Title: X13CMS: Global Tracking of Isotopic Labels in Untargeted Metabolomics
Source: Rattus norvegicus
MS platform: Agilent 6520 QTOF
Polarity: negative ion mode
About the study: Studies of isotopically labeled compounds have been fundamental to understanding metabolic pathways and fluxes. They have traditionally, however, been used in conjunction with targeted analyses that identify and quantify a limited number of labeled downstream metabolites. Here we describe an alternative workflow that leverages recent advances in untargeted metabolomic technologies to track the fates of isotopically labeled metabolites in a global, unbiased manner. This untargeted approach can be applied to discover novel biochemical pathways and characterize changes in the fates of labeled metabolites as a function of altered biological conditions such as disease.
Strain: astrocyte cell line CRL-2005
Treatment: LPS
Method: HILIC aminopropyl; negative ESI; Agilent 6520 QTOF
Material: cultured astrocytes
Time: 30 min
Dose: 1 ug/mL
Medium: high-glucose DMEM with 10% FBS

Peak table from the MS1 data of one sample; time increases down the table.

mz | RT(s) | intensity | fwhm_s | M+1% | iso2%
185.081 | 1697 | 2.2e3 | 39 | - | -
194.985 | 1703 | 2.2e3 | 90 | - | -
247.039 | 1716 | 2.4e3 | 47 | - | -
143.010 | 1720 | 3.1e3 | 7 | - | -
198.966 | 1721 | 2.3e3 | 61 | - | -
258.985 | 1725 | 2.6e3 | 248 | - | -
144.989 | 1726 | 2.4e3 | 251 | - | -
116.963 | 1727 | 3.2e3 | 161 | - | -
100.986 | 1727 | 2.2e3 | 132 | - | -
56.996 | 1729 | 3.0e3 | 116 | - | -
174.988 | 1736 | 2.3e3 | 13 | - | -
143.015 | 1742 | 3.2e3 | 14 | - | -
342.117 | 1745 | 4.7e3 | 55 | - | -
274.058 | 1748 | 2.3e3 | 8 | - | -
176.043 | 1755 | 2.4e3 | 125 | - | -
291.090 | 1756 | 3.2e3 | 42 | - | -
194.985 | 1761 | 2.2e3 | 10 | - | -
245.041 | 1762 | 2.3e3 | 16 | - | -
145.060 | 1777 | 3.1e3 | 69 | - | -
389.114 | 1781 | 4.7e3 | 45 | - | -
217.080 | 1784 | 4.8e3 | 38 | - | -
239.064 | 1785 | 2.4e3 | 28 | - | -
190.070 | 1787 | 3.2e3 | 53 | - | -
281.104 | 1788 | 3.3e3 | 68 | - | -
143.016 | 1796 | 2.8e3 | 6 | - | -
196.054 | 1802 | 2.6e3 | 67 | - | -
143.022 | 1810 | 3.0e3 | 14 | - | -
165.039 | 1811 | 7.7e3 | 220 | - | -
287.050 | 1825 | 3.3e3 | 43 | - | -
207.067 | 1831 | 1.0e4 | 472 | - | -
143.020 | 1834 | 2.9e3 | 41 | - | -
266.086 | 1836 | 2.4e3 | 105 | - | -
192.068 | 1844 | 3.2e3 | 348 | - | -
308.097 | 1855 | 1.1e4 | 40 | 16 | -
68.996 | 1860 | 7.4e3 | 409 | - | -
256.992 | 1870 | 4.1e3 | 25 | - | -
203.006 | 1875 | 2.2e3 | 7 | - | -
256.996 | 1876 | 4.2e3 | 14 | - | -
215.031 | 1882 | 3.6e3 | 335 | - | -
299.003 | 1883 | 8.0e3 | 88 | - | -
